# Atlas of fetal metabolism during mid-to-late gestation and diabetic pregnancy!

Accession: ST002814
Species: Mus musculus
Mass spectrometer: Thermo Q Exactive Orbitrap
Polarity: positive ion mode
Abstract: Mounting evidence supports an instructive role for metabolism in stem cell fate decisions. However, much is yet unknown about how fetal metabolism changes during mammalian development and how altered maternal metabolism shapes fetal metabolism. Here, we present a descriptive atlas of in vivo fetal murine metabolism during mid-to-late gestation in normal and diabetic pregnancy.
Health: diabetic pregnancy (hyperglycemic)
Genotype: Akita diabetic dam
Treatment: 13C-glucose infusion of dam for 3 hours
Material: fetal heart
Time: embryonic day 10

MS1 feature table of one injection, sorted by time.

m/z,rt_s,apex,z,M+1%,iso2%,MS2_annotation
230.1744,114,4.9e5,-,-,-,
441.3310,114,4.4e5,-,-,-,
288.1434,114,4.3e5,-,-,-,
300.1798,114,3.6e5,-,-,-,
179.0632,114,3.5e5,-,-,-,
192.1589,117,5.6e8,1,10,-,Triisopropanolamine; C9H21NO3 [M+H]+
201.1591,117,1.5e8,-,-,-,
184.1328,117,1.2e7,-,-,-,C10H18NO2+
341.2422,117,1.1e7,1,19,-,
256.1299,117,6.5e6,-,-,-,
174.1484,117,6.0e6,1,9,-,
256.1745,117,5.0e6,-,-,-,
221.1692,117,3.6e6,2,26,-,
239.1481,117,3.3e6,-,-,-,
285.2891,117,2.7e6,1,19,-,
156.1379,117,2.3e6,-,-,-,
88.0753,117,1.8e6,-,-,-,
215.1748,117,1.8e6,-,-,-,
449.1427,117,1.6e6,-,-,-,
216.1590,117,1.2e6,-,-,-,
218.1381,117,9.5e5,-,-,-,
183.1013,117,6.4e5,-,-,-,
244.1536,117,5.6e5,-,-,-,
139.1114,117,5.5e5,-,-,-,
313.3202,117,5.2e5,-,-,-,
260.1847,117,4.8e5,-,-,-,
298.1099,117,4.7e5,-,-,-,
111.1169,117,4.7e5,-,-,-,
121.1010,117,4.3e5,-,-,-,
214.1430,117,4.0e5,-,-,-,
143.1063,117,4.0e5,-,-,-,
167.1063,117,3.8e5,-,-,-,
227.1272,117,3.7e5,-,-,-,
301.1270,120,2.4e6,-,-,-,
192.1492,120,1.6e6,-,-,-,
247.1657,120,1.5e6,-,-,-,
285.1322,120,1.0e6,-,-,-,
223.1410,120,8.7e5,-,-,-,
206.1382,120,7.5e5,-,-,-,
302.1586,120,6.4e5,-,-,-,
304.2218,120,3.6e5,-,-,-,
200.1448,122,1.3e7,1,13,10,
114.0914,122,5.0e6,1,6,-,C6H12NO+
187.1437,122,4.7e6,-,-,-,
199.1483,122,3.2e6,-,-,-,
142.1223,122,1.0e6,-,-,-,
217.1712,122,1.0e6,-,-,-,
393.3465,122,4.6e5,-,-,-,
171.1123,125,1.5e6,1,10,-,C8H15N2O2+
302.2442,125,4.3e5,-,-,-,
146.1172,125,4.2e5,-,-,-,C7H16NO2+
170.1171,128,8.7e6,1,10,2,C9H16NO2+
151.0961,128,1.2e6,-,-,-,
168.1226,128,8.4e5,-,-,-,
460.2806,128,5.6e5,-,-,-,
162.1121,128,4.8e5,-,-,-,
198.0521,131,1.3e7,1,6,1,C5H13NO5P+
181.0256,131,8.3e6,1,5,-,
156.1016,131,1.6e6,1,10,-,
173.1281,131,7.8e5,-,-,-,
222.0519,131,7.4e5,-,-,-,
208.1538,137,1.9e6,1,9,-,
210.1094,137,4.8e5,-,-,-,
120.0556,140,1.1e6,-,-,-,
218.1745,140,3.9e5,-,-,-,
272.2939,143,4.7e5,1,16,-,
245.0988,143,4.3e5,-,-,-,
223.1170,146,1.9e6,1,10,-,
246.1693,149,1.6e6,-,-,-,
240.1434,149,1.4e6,-,-,-,
123.0552,152,1.8e6,1,7,-,C6H6N2O [M+H]+
130.0861,152,6.9e5,-,-,-,C6H12NO2+
202.1796,158,8.8e6,1,13,-,4-Hydroxy-1-(2-hydroxyethyl)-2;2;6;6-tetramethylpiperidine; C11H23NO2 [M+H]+
153.0655,158,4.6e5,-,-,-,
210.1331,158,3.6e5,-,-,-,
188.1277,164,1.2e7,1,10,-,
244.2628,164,2.2e6,-,-,-,C15H34NO+
175.0498,167,3.6e5,-,-,-,
270.1150,170,1.5e6,-,-,-,
124.0392,170,3.8e5,-,-,-,
232.1537,173,2.2e6,-,-,-,CAR 4:0; C11H21NO4 [M+H]+
162.1484,179,6.8e5,1,9,-,
140.0339,179,4.6e5,-,-,-,
134.0809,188,7.3e5,1,5,-,C5H12NO3+
242.0992,191,9.3e5,1,9,-,
174.1121,191,6.3e5,-,-,-,
268.1032,204,2.8e6,1,15,6,C10H14N5O4+
234.0763,204,6.8e5,-,-,-,
200.0913,207,1.0e6,1,10,-,
220.1173,210,1.2e7,1,10,1,pantothenic acid; C9H17NO5 [M+H]+
134.0268,210,7.6e5,-,-,-,
132.0653,213,5.1e5,-,-,-,C5H10NO3+
136.0615,220,7.8e6,1,10,1,
258.1692,226,1.6e6,1,13,-,C13H24NO4+
200.1640,226,5.8e5,1,9,-,
114.0662,229,2.9e6,-,-,-,
218.1381,229,1.5e6,1,16,3,
210.1331,229,1.2e6,1,8,-,
271.2734,229,5.0e5,1,18,-,
158.1172,235,5.4e5,-,-,-,
166.0859,239,1.8e7,-,-,-,C9H12NO2+
120.0807,239,2.2e6,1,8,-,
332.1691,239,8.5e5,1,16,-,
167.0907,242,8.5e6,1,5,1,
184.1176,242,4.5e6,1,6,1,C6H18NO5+
189.0729,248,3.3e6,1,6,1,
137.0649,248,3.9e5,-,-,-,
160.0965,248,3.8e5,1,10,-,C7H14NO3+
119.0703,251,6.6e5,1,5,-,
281.1393,251,5.3e5,1,11,-,
298.1659,251,5.2e5,1,11,-,
137.0805,254,7.6e6,1,5,1,
154.1070,254,2.4e6,1,5,1,
88.0760,257,2.9e6,1,4,-,
362.0847,260,9.6e5,1,18,8,
144.1015,264,1.4e6,1,8,-,C7H14NO2+
298.1849,264,1.1e6,1,13,2,
412.2332,264,3.8e5,1,19,-,
197.1127,270,4.4e5,1,8,-,
209.0914,270,4.1e5,1,11,-,
126.0773,273,5.5e5,1,8,-,
168.0763,273,4.9e5,1,8,-,
121.0719,276,1.8e6,1,9,-,
132.1016,279,2.6e7,1,0,-,
204.1224,279,2.0e7,1,13,18,C9H18NO4+
133.1049,279,1.9e6,1,3,-,
86.0968,279,9.1e5,1,6,-,
112.0506,289,9.9e5,1,6,-,
118.0730,289,4.3e5,1,6,-,
118.0862,292,5.2e7,1,6,-,
150.0579,292,1.5e7,1,7,5,Methionine; C5H11NO2S [M+H]+
133.0315,292,1.0e6,1,7,5,
248.1484,295,2.6e6,1,14,4,CAR 4:0;O; C11H21NO5 [M+H]+
134.1171,295,4.1e5,-,-,-,
114.0550,298,5.0e5,-,-,-,
118.1006,298,4.7e5,1,7,-,
205.0965,304,1.4e6,1,12,-,C11H13N2O2+
188.0701,304,5.5e5,-,-,-,
332.1456,307,4.0e6,1,11,2,
350.1020,307,3.6e6,1,11,4,
148.0600,307,3.9e5,1,7,-,
138.0546,310,8.8e5,1,7,5,
405.1407,310,7.9e5,1,20,-,
139.0498,310,7.4e5,1,6,-,
132.0653,310,7.3e5,1,6,-,
114.0550,310,6.1e5,1,6,-,
201.0516,314,2.8e7,1,5,1,
401.0958,314,6.9e6,1,11,3,C10H27O12P2+
423.0775,314,3.4e6,1,11,3,
304.1144,314,2.5e6,1,12,2,
223.0334,314,1.8e6,1,6,2,
218.0781,314,1.7e6,1,6,2,
434.1204,314,8.0e5,1,15,-,
371.1564,314,4.7e5,1,15,-,
623.1235,314,3.9e5,1,15,-,
134.1172,317,5.3e6,1,7,-,Diisopropanolamine; C6H15NO2 [M+H]+
148.0964,323,7.6e5,1,7,-,
72.0813,323,4.0e5,-,-,-,
318.1301,326,1.3e7,1,11,2,
378.1315,329,1.0e6,1,17,4,
119.0895,333,1.4e6,-,-,-,
104.0708,333,1.3e6,-,-,-,
72.0813,333,8.7e5,1,5,-,
329.1727,333,7.0e5,1,13,4,
330.1299,333,3.6e5,1,11,-,
130.0860,336,9.6e5,1,8,-,C6H12NO2+
116.0706,339,1.4e7,1,16,2,
152.0562,339,5.9e5,1,9,-,
316.1144,342,1.5e6,1,11,-,
70.0657,345,4.1e5,-,-,-,
116.1036,348,7.1e5,-,-,-,
116.0366,348,4.5e5,-,-,-,
116.0567,351,1.3e6,1,6,-,
170.0919,351,7.1e5,1,8,-,
116.0740,351,5.7e5,-,-,-,
116.0705,355,1.3e8,1,6,1,
117.0681,355,4.6e5,-,-,-,
327.1571,358,2.6e6,1,12,4,
231.1332,358,2.0e6,1,11,2,C10H19N2O4+
116.0671,358,1.4e6,-,-,-,
116.0831,358,9.7e5,1,7,-,
70.0657,358,8.5e5,1,6,-,
116.0750,358,6.9e5,-,-,-,
117.0738,361,8.1e6,1,16,3,
182.0807,361,3.6e6,-,-,-,Tyrosine; C9H11NO3 [M+H]+
116.0576,361,1.3e6,1,6,-,
116.1045,361,7.6e5,1,6,-,
234.0762,361,7.5e5,1,9,5,
116.0375,361,6.1e5,1,7,-,
116.0866,368,6.2e5,1,11,-,
133.0604,371,4.4e5,1,6,-,
162.0887,371,3.8e5,1,8,-,
122.0810,374,8.0e6,1,4,-,
333.1677,374,1.5e6,1,9,4,
162.1120,377,5.2e7,1,8,1,C7H16NO3+
160.1329,377,1.7e7,1,0,3,
146.1172,377,2.1e6,1,8,-,C7H16NO2+
161.1362,377,1.4e6,1,8,-,
166.0527,381,1.1e6,1,6,5,Methionine sulfoxide; C5H11NO3S [M+H]+
175.1073,387,2.4e6,1,8,-,
